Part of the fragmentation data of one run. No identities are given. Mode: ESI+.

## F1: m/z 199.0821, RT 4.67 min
107.0855; 100
135.0799; 74
111.0448; 46
91.0529; 43
79.0544; 39
97.0657; 32
153.0922; 14
67.0538; 13
83.0482; 12
125.0962; 12

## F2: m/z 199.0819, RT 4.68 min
135.0805; 100
107.0859; 85
79.0546; 58
111.0449; 52
91.0540; 40
97.0652; 37
153.0901; 32
105.0701; 26
125.0954; 20
109.0632; 10

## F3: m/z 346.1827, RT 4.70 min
148.1117; 100
181.0868; 13
81.0697; 13
163.0745; 11
149.1162; 11
135.0788; 8
178.0579; 6
107.0883; 5
177.0523; 5
288.2178; 4

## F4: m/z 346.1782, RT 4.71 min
148.1118; 100
181.0831; 18
135.0787; 14
81.0692; 14
149.1114; 12
178.0565; 12
271.0579; 7
177.0518; 7
107.0854; 7
137.0587; 5

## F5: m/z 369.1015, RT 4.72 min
177.0544; 100
145.0269; 17
178.0604; 13

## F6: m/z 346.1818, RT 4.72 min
148.1134; 100
149.1147; 23
135.0797; 17
181.0835; 16
178.0555; 9
81.0698; 9
163.0795; 8
177.0547; 8
121.1178; 7
107.0903; 6

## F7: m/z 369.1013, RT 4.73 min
177.0547; 100
145.0279; 19
178.0564; 13

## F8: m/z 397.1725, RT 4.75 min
181.0856; 100
199.0971; 17
153.0901; 16
182.0927; 15
163.0774; 4
135.0791; 4

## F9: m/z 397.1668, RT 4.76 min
181.0871; 100
199.0965; 18
182.0870; 12
153.0907; 8
135.0772; 5

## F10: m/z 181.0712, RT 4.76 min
107.0856; 100
91.0561; 73
79.0550; 63
111.0436; 59
97.0647; 40
135.0823; 32
105.0709; 29
67.0537; 18
119.0590; 18
83.0490; 17

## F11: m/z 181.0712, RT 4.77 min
91.0539; 100
107.0868; 92
79.0543; 81
111.0447; 77
135.0811; 54
97.0642; 41
83.0498; 32
105.0717; 27
93.0680; 17
117.0670; 16

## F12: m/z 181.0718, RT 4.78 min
107.0852; 100
91.0533; 84
79.0532; 70
111.0434; 59
97.0640; 46
135.0803; 41
105.0719; 34
83.0490; 21
119.0604; 17
77.0371; 15

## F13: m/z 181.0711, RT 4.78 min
79.0534; 100
107.0857; 96
91.0545; 90
111.0431; 66
135.0811; 52
97.0642; 51
105.0708; 29
83.0481; 25
81.0690; 16
67.0538; 12

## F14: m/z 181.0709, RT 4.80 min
79.0538; 100
107.0854; 94
91.0548; 93
111.0442; 85
135.0799; 57
97.0649; 42
83.0475; 39
105.0691; 38
81.0688; 18
67.0524; 15

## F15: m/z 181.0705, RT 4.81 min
107.0866; 100
91.0543; 79
79.0540; 76
111.0448; 72
83.0491; 33
105.0697; 30
97.0641; 25
135.0812; 25
65.0389; 12
81.0694; 10

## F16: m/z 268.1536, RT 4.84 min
121.0637; 100
148.1115; 67
135.0801; 11
149.1145; 10
91.0546; 7
93.0735; 6
175.1673; 6
206.9986; 6
208.0516; 5
103.0529; 5

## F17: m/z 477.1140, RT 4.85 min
163.0388; 100
164.0442; 13
325.0945; 11
177.0543; 10
97.0279; 10
181.0468; 10
69.0335; 5
307.0830; 4
379.7066; 4
97.0863; 4

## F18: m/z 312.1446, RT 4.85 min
148.1123; 100
123.0427; 27
147.0448; 14
177.0577; 11
119.0555; 10
149.1170; 9
165.0576; 6
148.1768; 4
214.1662; 4
95.0506; 4

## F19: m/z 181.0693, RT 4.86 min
107.0854; 100
91.0542; 93
79.0536; 75
111.0443; 58
135.0798; 45
97.0651; 40
105.0676; 35
83.0491; 28
136.0849; 17
81.0707; 14

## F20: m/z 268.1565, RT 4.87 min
121.0648; 100
148.1113; 54
103.0537; 12
93.0720; 10
149.1133; 9
122.0678; 8
91.0518; 4
181.0858; 4
253.0230; 4
159.0887; 4

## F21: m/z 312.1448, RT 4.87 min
148.1113; 100
123.0437; 28
149.1151; 16
147.0442; 12
119.0477; 10
165.0533; 10
243.0641; 5
121.0635; 4
95.0491; 4
216.1445; 4

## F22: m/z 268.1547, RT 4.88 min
121.0637; 100
148.1119; 83
93.0692; 10
103.0515; 9
149.1134; 7
122.0704; 6
77.0376; 4
198.0992; 3
123.0693; 3
258.1701; 3

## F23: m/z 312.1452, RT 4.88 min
148.1119; 100
123.0440; 28
165.0560; 12
119.0499; 11
147.0438; 11
149.1152; 10
177.0576; 4
295.0564; 4
223.1199; 4
226.0685; 3

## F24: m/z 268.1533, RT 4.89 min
121.0650; 100
148.1112; 80
91.0537; 9
149.1190; 8
93.0691; 8
122.0674; 8
103.0564; 7
153.0916; 4
206.1829; 3

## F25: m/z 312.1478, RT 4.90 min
148.1122; 100
123.0450; 28
147.0425; 18
149.1177; 12
119.0518; 11
165.0567; 8
177.0490; 8
243.0556; 8
225.0487; 5
271.0546; 5

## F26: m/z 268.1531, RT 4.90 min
121.0648; 100
148.1123; 75
122.0664; 11
93.0697; 10
103.0522; 10
149.1177; 8
77.0372; 7
91.0529; 5

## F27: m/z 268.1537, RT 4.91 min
121.0649; 100
148.1125; 73
122.0667; 9
149.1151; 7
93.0697; 6
103.0558; 6
91.0534; 6
174.1226; 4
77.0388; 4

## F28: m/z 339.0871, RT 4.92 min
147.0448; 100
177.0550; 28
148.0534; 12
119.0487; 9
187.0866; 8
135.0924; 8
69.0311; 7
109.0286; 6
129.0465; 5
145.0235; 5

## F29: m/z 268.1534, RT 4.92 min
121.0659; 100
148.1134; 89
149.1157; 14
122.0699; 9
93.0691; 7
103.0541; 7
77.0390; 6
91.0580; 3
177.0531; 3
174.1295; 3

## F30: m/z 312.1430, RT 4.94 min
148.1129; 100
123.0459; 28
119.0490; 14
147.0435; 14
149.1167; 12
165.0566; 8
95.0496; 6
243.0617; 5
145.0265; 4
120.0490; 4

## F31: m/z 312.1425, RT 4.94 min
148.1128; 100
123.0454; 24
149.1178; 12
119.0513; 11
147.0451; 8
165.0536; 7
177.0530; 6

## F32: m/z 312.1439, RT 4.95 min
148.1124; 100
123.0437; 26
165.0533; 12
119.0496; 9
149.1154; 9
147.0483; 8
177.0534; 4
95.0507; 4

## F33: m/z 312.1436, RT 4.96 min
148.1126; 100
123.0439; 31
147.0444; 13
119.0501; 10
165.0560; 10
149.1152; 8
177.0533; 4
150.1181; 3

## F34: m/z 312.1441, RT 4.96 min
148.1122; 100
123.0437; 26
147.0454; 14
149.1161; 12
165.0543; 12
119.0508; 8
124.0469; 3

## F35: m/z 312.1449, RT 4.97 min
148.1125; 100
123.0453; 27
147.0434; 12
165.0547; 12
149.1155; 11
119.0481; 10
177.0521; 4

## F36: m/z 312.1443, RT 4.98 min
148.1117; 100
123.0428; 33
165.0551; 15
149.1160; 12
119.0494; 9
147.0440; 8
95.0490; 7
177.0551; 6

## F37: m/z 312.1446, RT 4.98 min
148.1121; 100
123.0442; 21
147.0453; 11
119.0498; 10
165.0561; 9
149.1157; 9
95.0492; 5
177.0527; 3
124.0461; 3

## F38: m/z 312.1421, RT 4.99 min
148.1123; 100
123.0433; 28
147.0426; 15
119.0486; 14
149.1173; 10
165.0537; 8
95.0493; 7
121.0644; 4

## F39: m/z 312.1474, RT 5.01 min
148.1120; 100
123.0440; 22
165.0545; 12
149.1167; 10
147.0448; 10
119.0489; 7
177.0562; 5
91.0559; 4

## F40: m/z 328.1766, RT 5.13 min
148.1121; 100
271.0944; 61
145.1177; 51
165.0434; 50
121.1060; 46
107.0455; 43

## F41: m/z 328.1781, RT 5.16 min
191.1292; 100
121.1096; 63
123.1068; 61
228.1401; 61

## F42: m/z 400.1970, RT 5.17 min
233.1479; 100
314.1737; 94
234.1386; 75
231.0476; 60

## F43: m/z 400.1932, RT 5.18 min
233.1415; 100
146.0959; 47
354.2083; 37
234.1458; 33
107.0841; 31
314.1762; 29

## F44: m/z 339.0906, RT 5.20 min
177.0536; 100
145.0334; 22
178.0666; 14
109.0311; 11
69.0350; 10
81.0364; 9
147.0363; 6
321.0955; 5
117.0356; 5
85.0283; 4

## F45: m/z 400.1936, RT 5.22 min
233.1456; 100
314.1773; 85
234.1553; 49

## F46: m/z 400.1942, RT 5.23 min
146.0975; 100
127.0409; 57
145.0649; 49
314.1976; 44
233.1474; 39
339.2252; 39
313.7003; 32

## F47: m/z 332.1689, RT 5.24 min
148.1123; 100
330.2032; 16
93.0694; 15
149.1181; 13
121.0665; 8
139.0773; 8
149.0611; 7
310.2623; 6
167.0842; 5
151.0515; 5

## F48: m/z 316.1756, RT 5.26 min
148.1152; 100
151.0764; 56
146.0973; 41
149.1138; 27
169.0885; 24
123.0845; 22
105.0691; 18
177.0533; 13
133.0711; 13
314.1801; 12

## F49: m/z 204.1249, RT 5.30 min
132.0811; 100
148.1129; 80
196.1210; 47
161.1191; 37
174.1284; 37
146.0920; 26
188.1410; 24
133.0878; 21
147.1015; 18
160.1132; 16

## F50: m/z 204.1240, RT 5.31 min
132.0811; 100
196.1212; 67
174.1275; 64
148.1142; 61
146.0979; 50
161.1206; 26
188.1412; 24
147.1030; 18
133.0894; 16
160.1171; 12

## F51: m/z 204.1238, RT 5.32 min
132.0812; 100
148.1142; 86
196.1227; 80
174.1282; 65
161.1202; 53
133.0875; 39
146.0982; 38
147.1040; 28
188.1425; 24
160.1113; 17

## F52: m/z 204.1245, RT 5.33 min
148.1127; 100
132.0826; 92
196.1235; 90
174.1283; 63
146.0963; 48
161.1191; 41
188.1451; 39
133.0879; 37
147.1063; 29
160.1154; 18

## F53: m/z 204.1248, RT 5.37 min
132.0800; 100
196.1244; 88
148.1129; 80
174.1273; 59
161.1208; 43
146.0969; 40
133.0877; 30
188.1410; 29
147.1027; 21
160.1136; 20

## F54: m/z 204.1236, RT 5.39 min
132.0813; 100
196.1241; 79
148.1141; 69
174.1271; 63
146.0989; 47
161.1208; 44
160.1108; 25
147.1043; 23
188.1443; 21
133.0896; 17

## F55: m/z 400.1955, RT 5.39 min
314.1739; 100
233.1394; 97
314.2158; 70
146.0958; 65
147.1057; 58
234.1446; 55
232.1327; 55

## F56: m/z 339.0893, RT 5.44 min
177.0538; 100
145.0278; 39
178.0605; 12
81.0271; 9
220.1710; 8
137.0584; 6
135.0816; 6
148.1148; 6
73.0308; 5
146.0382; 5

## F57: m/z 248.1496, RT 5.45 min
148.1126; 100
149.1184; 9
150.0920; 8
132.0796; 7
133.0983; 6
107.0892; 5

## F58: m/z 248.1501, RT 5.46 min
148.1125; 100
149.1138; 17
133.0859; 5
150.0898; 5

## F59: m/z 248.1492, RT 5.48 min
148.1120; 100
149.1148; 12
133.0889; 7
132.0809; 3

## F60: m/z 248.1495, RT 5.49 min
148.1124; 100
149.1170; 8
132.0806; 3
133.0900; 3

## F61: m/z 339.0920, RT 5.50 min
177.0560; 100
145.0315; 26
178.0576; 18
81.0327; 7
127.0382; 6
188.0813; 5

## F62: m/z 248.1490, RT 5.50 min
148.1120; 100
149.1158; 8
133.0892; 5

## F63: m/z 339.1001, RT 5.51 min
177.0550; 100
145.0282; 47
178.0566; 17
195.0743; 8
69.0374; 6
81.0338; 6
146.0277; 6
117.0343; 6
310.7386; 5

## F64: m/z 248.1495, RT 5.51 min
148.1124; 100
149.1151; 11
133.0890; 4

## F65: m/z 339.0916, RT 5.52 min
177.0567; 100
145.0265; 38
178.0578; 22
81.0351; 12
147.0469; 10
69.0347; 7
149.0598; 7
278.0909; 7
179.0630; 6
165.1055; 5

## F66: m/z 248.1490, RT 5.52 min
148.1122; 100
149.1157; 11
133.0893; 5

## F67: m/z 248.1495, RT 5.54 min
148.1125; 100
149.1156; 9
133.0874; 4

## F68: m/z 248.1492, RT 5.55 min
148.1122; 100
149.1151; 9
133.0902; 4

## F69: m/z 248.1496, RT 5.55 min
148.1120; 100
149.1152; 9
133.0889; 4

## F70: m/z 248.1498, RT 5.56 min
148.1119; 100
149.1157; 9
133.0901; 4
132.0788; 3

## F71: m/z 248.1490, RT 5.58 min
148.1121; 100
149.1145; 11
133.0881; 5

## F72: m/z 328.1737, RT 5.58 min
148.1136; 100
135.0810; 17
121.1048; 15
107.0828; 14
149.1173; 12
147.1063; 8
312.1754; 8
108.0894; 8
177.0571; 8
127.0471; 8

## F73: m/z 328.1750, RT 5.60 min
148.1112; 100
153.0909; 11
79.0572; 11
121.1080; 10
149.1188; 8
312.2040; 7
310.1746; 6
220.0320; 6
298.1625; 6

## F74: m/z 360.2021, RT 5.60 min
342.2057; 100
192.1407; 54
191.1262; 45
343.2080; 41
314.2608; 27
314.1941; 23
143.0715; 18

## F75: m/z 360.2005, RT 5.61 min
342.2035; 100
192.1361; 68
191.1262; 36
314.2162; 29
343.2133; 21
236.1552; 19
136.1075; 19
135.1050; 17
137.0530; 16
133.9145; 15

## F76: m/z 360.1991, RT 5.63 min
342.2037; 100
192.1380; 72
191.1276; 43
343.2072; 37
148.1119; 15
139.0968; 15
181.0860; 14
314.2102; 12
147.1112; 11
151.0846; 11

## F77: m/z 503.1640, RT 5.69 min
137.0592; 100
311.1288; 37
175.0796; 28
279.1064; 21
161.0616; 17
323.1272; 17
291.0983; 15
187.0759; 15
280.1023; 12
199.0699; 11

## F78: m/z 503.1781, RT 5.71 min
137.0623; 100
311.1269; 44
175.0758; 28
279.1052; 26
251.1029; 22
161.0592; 20
312.1273; 18
323.1261; 17
291.0942; 15
138.0633; 12

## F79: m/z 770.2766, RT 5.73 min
148.1191; 100
258.1849; 79
551.1988; 71

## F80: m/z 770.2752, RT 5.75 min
148.1118; 100
149.1126; 43
267.1440; 30
740.2380; 20

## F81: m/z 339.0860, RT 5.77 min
177.0567; 100
145.0301; 29
178.0597; 16
85.0274; 7
81.0358; 7
146.0289; 7
73.0281; 6
137.0618; 5
69.0313; 5

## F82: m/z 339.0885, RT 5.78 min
177.0553; 100
145.0278; 34
178.0554; 15
81.0338; 10
109.0295; 8
85.0254; 7
117.0323; 6
174.0833; 5
137.0638; 5
277.1187; 5

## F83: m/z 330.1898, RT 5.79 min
148.1114; 100
93.0709; 31
164.1076; 21
121.0999; 21
328.1979; 19
115.0466; 19
241.1484; 19
312.1909; 16
167.0754; 16
71.0442; 15

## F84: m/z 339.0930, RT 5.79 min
177.0535; 100
145.0291; 38
85.0293; 15
178.0634; 15
81.0321; 10
137.0627; 6
99.0423; 6
71.0156; 5
228.1187; 5

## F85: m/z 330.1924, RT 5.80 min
148.1132; 100
121.0976; 41
93.0713; 40
119.0887; 30
165.0956; 26
314.1983; 20
328.2375; 20
123.1211; 18
233.1468; 18
107.0858; 17

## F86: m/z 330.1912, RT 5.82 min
148.1134; 100
328.1863; 18
93.0679; 16
137.0965; 14
123.1128; 11
81.0687; 10
302.0505; 10
314.2147; 9
167.0751; 9
244.1698; 9

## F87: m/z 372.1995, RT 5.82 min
234.1480; 100
286.2050; 76
287.1776; 74
177.0534; 68
287.7346; 68

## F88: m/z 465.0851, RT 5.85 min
303.0496; 100
304.0562; 22
127.0410; 12
99.0465; 8
85.0286; 6
401.9866; 6
301.0958; 4
177.0494; 4

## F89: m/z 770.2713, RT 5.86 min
148.1129; 100
149.1146; 13
325.0896; 9
163.0398; 7
129.0546; 4

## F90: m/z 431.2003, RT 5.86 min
413.2106; 100
414.1966; 81
233.1479; 79
387.2242; 71
369.2142; 61
148.1087; 53
73.0263; 33
235.1055; 33
121.1110; 31
396.2121; 31

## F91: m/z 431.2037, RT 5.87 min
413.2077; 100
263.1251; 89
233.1329; 89
387.2234; 86
414.1946; 72
148.1130; 59
121.0993; 57
219.1447; 55
369.2102; 51
182.1118; 42

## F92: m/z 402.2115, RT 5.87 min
400.2077; 100
252.1560; 25
316.2418; 25

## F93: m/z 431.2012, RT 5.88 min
387.2206; 100
413.2000; 80
369.2103; 72
414.2166; 47
167.1046; 38
219.1442; 32
341.1908; 31
385.2572; 31
148.1173; 30
369.2726; 30

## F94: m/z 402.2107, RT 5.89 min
400.2093; 100
233.1513; 65
148.1174; 35
379.3045; 25
234.1516; 23
316.1861; 23
267.1795; 20
146.1556; 19

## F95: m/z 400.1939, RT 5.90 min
233.1395; 100
131.0476; 92
314.1638; 25
166.1602; 21
234.1474; 21
357.2658; 21
380.2147; 18
355.7252; 18
147.1181; 18

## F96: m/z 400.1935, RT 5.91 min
233.1384; 100
131.0509; 57
148.1156; 29
398.1894; 29
233.2233; 28
265.1311; 22
205.0805; 22

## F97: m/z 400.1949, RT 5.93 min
233.1389; 100
131.0473; 75
314.1774; 46
337.1586; 25
398.2100; 25
364.2315; 21
110.0998; 20

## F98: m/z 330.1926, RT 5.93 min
148.1116; 100
314.2111; 72
244.1663; 71
328.1894; 45
123.1142; 24
167.0729; 19
119.0921; 18
312.1931; 14
87.0444; 14
183.1172; 14

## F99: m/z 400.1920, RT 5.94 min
233.1431; 100
165.0756; 31
242.1440; 30
162.1548; 29
398.1830; 28
167.0861; 27

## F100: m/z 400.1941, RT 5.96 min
233.1405; 100
398.1797; 41
314.1640; 30
147.1025; 28
181.0769; 26
73.0350; 26
234.1538; 24

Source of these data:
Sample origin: Eremophila arachnoides
MS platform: micrOTOF-Q II
Material: leaf extract
Phylogenetic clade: h3
Setting: eremean
Title: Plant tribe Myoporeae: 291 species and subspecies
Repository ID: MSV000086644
